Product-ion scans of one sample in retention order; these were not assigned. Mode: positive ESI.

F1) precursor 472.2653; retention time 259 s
    454.2515|100
    194.0833|94
    472.2669|60
    298.1687|51
    408.2444|49
    148.0739|48
    300.1459|48
    254.1399|39
    362.2595|39
    455.2583|38
    454.3125|32
    426.2567|31
    316.1802|29
    252.1578|23
    107.0587|22
    159.0949|21
    133.0770|21
    109.0740|21
    436.2452|20
    166.1019|19
    469.2866|19
    109.0382|19

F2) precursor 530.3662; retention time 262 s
    236.1339|100
    442.2753|28
    496.3600|20
    237.1369|12
    512.3555|8
    443.2789|8
    497.3641|7
    424.2644|5
    144.0788|5
    494.3441|4
    290.1479|4
    162.0910|3

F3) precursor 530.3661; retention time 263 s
    236.1338|100
    402.2424|27
    496.3598|25
    290.1478|21
    512.3555|16
    237.1372|12
    401.2703|8
    497.3630|8
    304.1645|7
    403.2461|7
    346.2142|6
    513.3591|6
    117.0525|5
    384.2310|5
    494.3440|5
    144.0789|4
    160.0754|4
    234.1180|4
    478.3480|3
    291.1516|3
    162.0912|3

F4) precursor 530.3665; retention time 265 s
    236.1337|100
    442.2748|45
    496.3595|33
    512.3547|19
    443.2782|13
    237.1372|13
    497.3633|11
    290.1476|8
    494.3438|7
    402.2418|6
    424.2632|6
    513.3576|6
    144.0784|5
    478.3494|5
    412.2629|4
    414.2778|3
    495.3481|3

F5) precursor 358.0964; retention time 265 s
    326.0685|100
    196.9815|49
    280.0609|44
    328.0667|28
    327.0724|13
    282.0582|13
    198.9789|13
    86.0668|9
    212.9786|8
    84.0510|7
    281.0648|7
    211.9939|6
    197.9848|4
    177.0709|3

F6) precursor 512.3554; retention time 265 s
    236.1337|100
    512.3549|69
    496.3595|25
    237.1377|11
    494.3439|10
    339.2177|7
    497.3628|6
    144.0792|5
    478.3481|4
    326.2219|4
    394.2877|3

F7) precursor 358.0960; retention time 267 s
    326.0685|100
    196.9816|45
    328.0666|30
    280.0610|23
    327.0724|13
    198.9788|12
    282.0591|7
    212.9779|6
    182.0613|6
    86.0671|5
    262.0499|5
    164.0494|5
    197.9851|4
    84.0513|3
    281.0640|3

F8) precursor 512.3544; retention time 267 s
    512.3550|100
    236.1335|81
    326.2218|14
    494.3439|13
    237.1366|9
    308.2108|9
    188.0518|8
    496.3583|7
    495.2816|7
    495.3470|4
    394.2886|4
    144.0789|4
    146.0368|4
    510.3401|3
    339.2154|3
    327.2265|3
    341.1767|3
    496.2843|2

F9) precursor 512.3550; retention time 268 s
    236.1339|100
    512.3552|87
    237.1370|11
    494.3441|11
    496.3585|6
    144.0793|5
    495.3477|4
    394.2884|4
    326.2219|4

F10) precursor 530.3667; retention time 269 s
    236.1338|100
    249.0394|27
    527.3389|19
    402.2426|18
    528.3461|15
    496.3604|14
    290.1486|14
    237.1362|13
    454.2739|12
    447.2677|12
    498.1416|12
    271.1155|11
    398.1536|11
    512.3523|11
    266.0444|10
    442.2761|9
    472.2838|8
    130.0251|8
    144.0792|7
    184.0553|7
    516.1727|7
    497.3647|7

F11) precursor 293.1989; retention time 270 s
    95.0208|100
    149.0736|49
    163.0905|34
    107.0225|21
    131.0612|19
    93.0408|17
    145.0787|17
    105.0426|17
    81.0401|15
    91.0251|14
    209.0998|14
    107.0579|13
    119.0593|12
    121.0755|11
    95.0570|11
    109.0381|11
    79.0240|11
    191.0882|9
    133.0771|8
    133.0412|8
    121.0391|8
    117.0437|7

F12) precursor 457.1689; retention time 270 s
    425.1419|100
    266.0443|60
    427.1389|32
    426.1443|22
    280.0612|21
    268.0418|18
    196.9817|14
    326.0687|14
    379.1355|10
    267.0478|8
    294.0401|6
    282.0588|5
    198.9784|5
    428.1413|4
    328.0660|4
    381.1314|3
    312.0516|3

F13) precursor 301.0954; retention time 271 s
    286.0715|100
    301.0955|91
    257.0668|68
    285.0637|17
    256.0591|17
    287.0747|14
    258.0713|14
    167.0129|13
    243.0513|3
    288.0777|3

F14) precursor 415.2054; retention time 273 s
    119.0599|100
    135.0564|15
    120.0633|11
    107.0587|10
    91.0253|5
    133.0411|3

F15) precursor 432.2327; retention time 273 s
    119.0599|100
    135.0564|71
    107.0588|26
    120.0632|10
    136.0598|8
    129.0301|6
    111.0176|5
    91.0260|4
    147.0421|3
    133.0403|3

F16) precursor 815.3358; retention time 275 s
    815.3357|100
    291.1835|39
    508.1576|27
    331.1789|20
    309.1950|12
    337.2640|12
    453.1697|12
    367.1281|11
    476.2741|10
    539.2088|10
    245.1758|10
    509.1606|9
    471.1782|9
    335.2484|8
    339.2191|7
    292.1859|7
    281.0869|6
    503.3335|6
    625.2510|6
    511.3330|5
    711.2864|5
    385.1390|5

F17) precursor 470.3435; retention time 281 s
    236.1340|100
    439.1577|35
    470.3425|33
    280.0607|23
    237.1382|12
    302.1640|12
    452.3315|9
    441.1554|8
    440.1604|8
    456.2718|7
    282.0590|7
    132.0779|6
    86.0668|6
    144.0788|5
    326.0689|5
    196.9813|4
    109.0743|4
    176.0507|4
    193.1038|4
    162.0898|3
    81.0396|3
    147.0951|3

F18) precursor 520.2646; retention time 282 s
    337.2643|100
    338.2675|16
    173.0007|14
    154.9883|13
    350.2604|12
    263.2235|11
    98.9564|8
    88.0102|7
    95.0573|5
    245.2116|5
    106.0231|4
    109.0747|4

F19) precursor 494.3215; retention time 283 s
    184.0541|100
    104.0798|24
    236.1344|12
    124.9750|7
    185.0581|6
    86.0671|5
    476.3133|4
    311.2480|4

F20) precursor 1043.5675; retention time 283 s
    337.2647|100
    522.2806|58
    504.2701|23
    338.2682|22
    263.2237|18
    523.2838|16
    417.2346|14
    184.0544|13
    106.0229|11
    154.9886|9
    518.3218|8
    350.2609|8
    260.0397|6
    505.2741|6
    88.0102|5
    245.2119|4
    519.3254|4
    173.0007|4
    418.2376|3
    524.2860|3
    264.2270|3
    339.2710|3

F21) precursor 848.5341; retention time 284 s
    337.2641|100
    338.2681|27
    522.2800|20
    263.2235|16
    363.2057|14
    154.9887|11
    504.2688|10
    106.0228|8
    350.2608|8
    417.2338|8
    523.2827|8
    173.0012|7
    184.0534|6
    88.0104|6
    540.3024|5
    260.0392|5
    505.2725|5
    339.2708|4
    507.3061|4
    245.2118|4

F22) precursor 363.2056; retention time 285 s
    363.2051|100
    147.0576|14
    361.2242|14
    159.0974|12
    331.1797|12
    361.1882|12
    133.0761|12
    93.0434|11
    285.2094|10
    135.0920|10
    107.0597|10
    175.0887|10
    145.0798|10
    131.0601|9
    109.0755|9
    123.0925|9
    95.0575|8
    171.0961|8
    121.0767|8
    147.0937|8
    183.0971|8
    161.0749|8

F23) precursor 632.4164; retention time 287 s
    324.2071|100
    632.4152|93
    306.1968|70
    184.0550|44
    614.4061|40
    291.1845|39
    325.2111|33
    596.3976|29
    140.0838|28
    317.1996|27
    337.2641|27
    629.4014|25
    615.4062|22
    630.3981|21
    457.2256|21
    121.0767|19
    227.1579|17
    125.0721|16
    333.1938|14
    315.1861|14
    299.1885|14
    245.1747|13

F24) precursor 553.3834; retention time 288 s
    394.2891|100
    553.3832|47
    381.2678|45
    376.2772|32
    395.2914|29
    422.2840|27
    535.3720|24
    397.2999|22
    325.2050|14
    194.0983|13
    382.2722|10
    377.2813|10
    536.3749|9
    324.2075|9
    423.2870|9
    238.2029|8
    168.1177|8
    222.1691|8
    398.3032|8
    266.1985|8
    220.1903|7
    327.2543|6

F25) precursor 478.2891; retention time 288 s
    337.2642|100
    338.2679|22
    306.2679|16
    263.2236|5
    95.0575|4
    307.2715|4
    339.2700|3
    154.9885|3
    109.0745|3

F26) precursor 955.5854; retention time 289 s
    478.2891|100
    337.2646|76
    479.2928|26
    460.2781|24
    338.2677|17
    461.2820|6
    306.2680|5
    417.2345|4
    216.0464|4
    480.2948|4
    263.2232|4

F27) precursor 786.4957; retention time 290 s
    337.2645|100
    478.2893|61
    338.2680|22
    460.2779|18
    479.2922|15
    306.2686|7
    216.0463|5
    263.2234|5
    461.2813|4
    417.2341|4

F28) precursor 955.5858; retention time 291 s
    520.3369|100
    337.2640|51
    478.2882|45
    521.3407|27
    184.0535|23
    104.0798|18
    542.3209|16
    460.2778|12
    338.2672|11
    479.2902|11
    522.3448|7
    483.2440|7
    502.3269|5
    461.2817|4
    543.3237|4
    306.2688|4

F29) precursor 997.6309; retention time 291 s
    520.3372|100
    521.3405|29
    184.0539|19
    104.0797|11
    522.3433|6
    502.3258|5

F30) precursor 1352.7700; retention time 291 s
    520.3375|100
    1352.7703|96
    521.3408|30
    1331.7931|25
    1332.7928|23
    542.3213|18
    184.0537|10
    104.0798|8
    1333.7960|6
    543.3254|5
    522.3414|5
    1007.6105|4
    1039.6805|3
    1314.7693|3

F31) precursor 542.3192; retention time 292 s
    483.2443|100
    184.0536|56
    104.0798|50
    484.2478|30
    146.9590|22
    337.2649|14
    542.3186|13
    86.0668|8
    485.2492|4
    338.2673|4
    457.2281|4
    124.9748|3
    439.2165|3
    185.0574|3

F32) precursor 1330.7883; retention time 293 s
    1330.7880|100
    520.3373|53
    796.4642|20
    521.3399|18
    1006.6066|16
    892.5371|14
    535.3224|14
    763.4379|13
    568.3505|13
    1313.7578|13
    893.5330|12
    325.1766|12
    439.2513|12
    797.4676|9
    358.2044|9
    1314.7726|9
    1007.6056|8
    542.3195|8
    326.1662|8
    683.3819|7
    455.2609|7
    212.0864|6

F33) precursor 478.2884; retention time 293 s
    168.1173|100
    291.1831|68
    245.1750|33
    337.2639|20
    292.1866|13
    263.1864|12
    166.1014|12
    169.1208|11
    273.1721|8
    125.0711|7
    309.1955|6
    246.1779|5
    217.1777|5
    338.2671|5
    151.0890|4
    133.0767|4
    476.3326|4
    147.0934|4
    165.0693|4
    95.0576|4
    179.0859|3

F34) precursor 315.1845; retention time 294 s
    282.0763|100
    196.9812|46
    284.0741|32
    211.9940|20
    283.0808|17
    198.9795|13
    187.0925|8
    213.9911|7
    285.0782|6
    271.1926|6
    175.0911|5
    197.9850|5
    149.0740|4

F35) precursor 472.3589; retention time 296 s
    236.1337|100
    472.3587|36
    237.1371|13
    454.3476|9
    144.0789|3

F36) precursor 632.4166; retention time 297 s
    324.2062|100
    306.1943|70
    291.1833|64
    335.1809|63
    353.1903|29
    245.1743|22
    325.2108|20
    166.1019|19
    632.4102|18
    317.1669|18
    307.1993|16
    333.1931|16
    140.0839|14
    614.4024|14
    288.1855|12
    292.1874|12
    299.1898|12
    309.1951|11
    319.2115|11
    629.3956|10
    125.0704|9
    336.1835|9

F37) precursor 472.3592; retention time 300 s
    208.1004|100
    162.0910|37
    470.3432|31
    116.0446|25
    236.1334|18
    472.3579|13
    337.2643|11
    209.1038|9
    378.2934|9
    70.0333|5
    144.0788|4
    424.3375|4
    172.0766|4
    163.0943|4
    190.0883|3
    454.3473|3

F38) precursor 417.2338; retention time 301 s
    154.9883|100
    98.9561|52
    95.0572|25
    263.2225|25
    109.0736|18
    81.0392|15
    133.0768|14
    245.2102|10
    147.0939|10
    121.0759|10
    123.0906|9
    161.1103|8
    135.0931|8
    175.1281|8
    163.1276|7
    107.0591|7
    93.0410|7
    264.2245|6
    79.0241|6
    151.1249|6
    149.1109|6
    105.0427|5

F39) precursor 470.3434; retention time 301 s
    208.1004|100
    162.0910|43
    116.0442|28
    470.3431|22
    209.1040|10
    337.2632|10
    378.2935|8
    70.0333|6
    236.1341|5
    468.3258|5
    144.0785|4
    163.0942|4
    172.0764|3
    95.0576|3

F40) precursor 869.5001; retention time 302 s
    337.2642|100
    263.2231|56
    154.9882|41
    338.2678|25
    245.2115|18
    417.2340|17
    173.0008|12
    264.2264|10
    98.9566|5
    246.2155|4
    418.2388|4
    574.3941|4
    339.2705|3
    151.1259|3
    95.0573|3

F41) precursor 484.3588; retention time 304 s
    222.1168|100
    484.3585|54
    130.0616|49
    176.1078|34
    84.0509|16
    102.0274|14
    223.1202|11
    438.3521|8
    482.3430|8
    337.2639|8
    470.2856|4
    177.1116|3
    131.0647|3

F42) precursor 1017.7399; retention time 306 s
    520.3578|100
    522.3534|74
    521.3613|30
    523.3561|19
    433.2871|17
    498.3753|15
    184.0540|12
    417.2906|5
    104.0797|5
    434.2912|4
    499.3792|4
    1017.7391|3

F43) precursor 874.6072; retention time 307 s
    520.3582|100
    433.2875|41
    521.3619|33
    417.2911|11
    434.2911|11
    522.3632|6

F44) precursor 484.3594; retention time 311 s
    222.1171|100
    484.3593|75
    130.0619|50
    176.1084|35
    84.0511|28
    102.0275|15
    223.1210|12
    310.2996|11
    438.3511|11
    317.2357|6
    131.0644|4
    439.3566|4
    236.1340|3
    325.2033|3

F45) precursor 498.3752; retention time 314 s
    236.1337|100
    498.3752|71
    480.3640|15
    237.1372|12
    496.3601|6
    481.3673|5
    144.0787|5

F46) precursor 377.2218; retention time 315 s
    377.2216|100
    313.1661|27
    345.1942|15
    314.1693|4
    346.1973|2

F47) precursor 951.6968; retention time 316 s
    487.3359|100
    488.3393|30
    401.2596|23
    402.2630|5
    489.3420|5

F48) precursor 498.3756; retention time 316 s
    236.1337|100
    498.3757|65
    409.2854|21
    480.3647|14
    237.1372|12
    496.3597|11
    144.0784|5
    410.2892|4
    481.3676|4
    393.2903|3

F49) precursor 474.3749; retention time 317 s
    236.1339|100
    474.3749|74
    456.3637|16
    237.1373|12
    144.0791|6
    457.3677|5

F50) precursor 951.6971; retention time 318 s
    487.3363|100
    401.2604|34
    488.3389|29
    402.2642|6
    949.5773|6
    489.3427|5
    291.1857|4
    500.3920|4
    337.2636|4
    948.5549|4
    474.3719|3

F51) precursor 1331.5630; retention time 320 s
    1331.5627|100
    155.0484|21
    241.0919|8
    327.1335|5
    156.0520|4
    259.1037|3
    345.1451|3
    328.1371|3
    711.2864|2
    242.0960|2
    413.1752|2
    625.2479|2
    797.3231|2
    431.1852|2
    173.0602|2
    883.3634|2
    539.2101|2
    1328.6157|2
    815.3391|2
    414.1772|2
    453.1674|2
    729.2961|2

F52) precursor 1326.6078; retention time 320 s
    155.0483|100
    241.0921|50
    327.1335|35
    345.1458|26
    259.1039|19
    413.1750|18
    431.1862|15
    173.0609|12
    1326.6071|11
    517.2248|10
    499.2141|9
    156.0520|8
    242.0957|7
    603.2654|6
    328.1365|6
    69.0018|5
    414.1787|4
    346.1477|4
    585.2539|4
    689.3052|3

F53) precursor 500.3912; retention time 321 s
    236.1338|100
    498.3753|53
    500.3905|24
    237.1375|12
    480.3641|12
    482.3780|5
    144.0790|4
    481.3694|3

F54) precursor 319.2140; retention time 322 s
    245.1754|100
    319.2141|47
    175.0912|36
    107.0582|31
    133.0776|31
    119.0594|27
    147.0572|21
    145.0774|21
    143.0610|21
    109.0744|21
    179.0864|20
    121.0754|19
    139.0512|19
    149.0721|19
    135.0572|17
    317.2017|17
    93.0418|17
    125.0701|17
    147.0936|16
    91.0266|16
    107.0231|16
    173.1129|15

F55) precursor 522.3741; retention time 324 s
    184.0537|100
    435.3027|33
    433.2875|18
    104.0797|15
    520.3398|10
    436.3041|10
    337.2646|9
    522.3688|9
    124.9755|6
    185.0560|6
    86.0676|5
    353.2955|5
    434.2937|4
    419.3074|4
    135.0937|4
    159.0965|4
    121.0756|3
    161.1096|3
    147.0952|3

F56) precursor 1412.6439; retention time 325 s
    155.0482|100
    241.0920|50
    327.1338|41
    345.1453|26
    413.1747|21
    259.1038|20
    431.1855|17
    173.0604|12
    1412.6467|11
    499.2147|11
    517.2261|11
    156.0521|8
    242.0953|7
    328.1364|6
    603.2651|6
    585.2541|6
    69.0016|5
    414.1788|5
    346.1488|4
    689.3005|3
    671.2913|3
    432.1891|3

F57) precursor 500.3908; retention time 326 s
    236.1337|100
    498.3755|52
    500.3904|26
    237.1369|12
    480.3657|10
    482.3802|5
    144.0785|4
    481.3673|4

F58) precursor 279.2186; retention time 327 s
    107.0585|100
    121.0753|96
    93.0414|88
    95.0573|74
    135.0930|68
    79.0236|65
    81.0396|39
    149.1103|34
    91.0246|32
    109.0743|32
    145.0782|26
    67.0226|22
    105.0414|21
    149.0019|21
    191.1589|19
    131.0613|19
    97.0378|18
    233.2097|18
    163.0909|17
    83.0556|17
    111.0541|14
    77.0076|14

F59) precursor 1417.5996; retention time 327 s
    1417.6005|100
    155.0486|39
    241.0929|16
    327.1313|12
    337.2646|7
    1415.5997|7
    291.1845|7
    413.1707|6
    267.1955|6
    184.0518|5
    285.2083|5
    317.2056|5
    173.0610|5
    431.1859|5
    259.1025|4
    176.0505|4
    269.2162|4
    156.0500|4
    109.0735|4
    153.0663|4
    242.0984|3
    277.2002|3

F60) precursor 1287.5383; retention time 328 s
    1287.5345|100
    155.0483|15
    301.1161|5
    241.0918|4
    156.0519|3
    215.0741|3
    1284.5779|3
    1283.5845|3
    387.1592|3
    625.2494|3
    797.3214|2
    327.1328|2
    711.2857|2
    302.1196|2
    685.2686|2
    883.3633|2
    539.2106|2
    388.1605|2
    857.3453|2
    969.4000|1
    771.3108|1
    473.1953|1

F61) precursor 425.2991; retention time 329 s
    425.2982|100
    379.2914|78
    407.2878|66
    159.0947|59
    145.0773|49
    237.1472|48
    95.0563|47
    253.1434|42
    121.0750|42
    161.1101|42
    183.0961|40
    173.0766|40
    255.1585|39
    157.0783|39
    105.0418|38
    133.0765|37
    197.1146|36
    107.0591|35
    171.0953|34
    409.3022|34
    199.1307|33
    211.1328|32

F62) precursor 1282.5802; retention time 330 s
    155.0480|100
    301.1163|29
    241.0919|24
    387.1568|20
    327.1331|20
    215.0744|18
    1282.5807|16
    473.1973|11
    413.1741|9
    345.1455|9
    156.0513|9
    259.1037|7
    559.2356|6
    431.1851|6
    69.0018|5
    173.0609|4
    388.1607|4
    302.1205|4
    499.2136|4
    711.2852|3
    517.2264|3
    625.2472|3

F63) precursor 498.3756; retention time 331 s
    236.1334|100
    498.3754|56
    480.3635|12
    237.1372|12
    496.3580|8
    144.0786|5
    481.3672|4

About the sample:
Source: Cortinarius bolderensis
Acquired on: impact HD
Setting: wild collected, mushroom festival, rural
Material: mushroom fruiting body tissue
Extract: methanol
Project: Mount Pisgah Mushrooms 2019 Samples
Keywords: Mushrooms, Mount Pisgah
Repository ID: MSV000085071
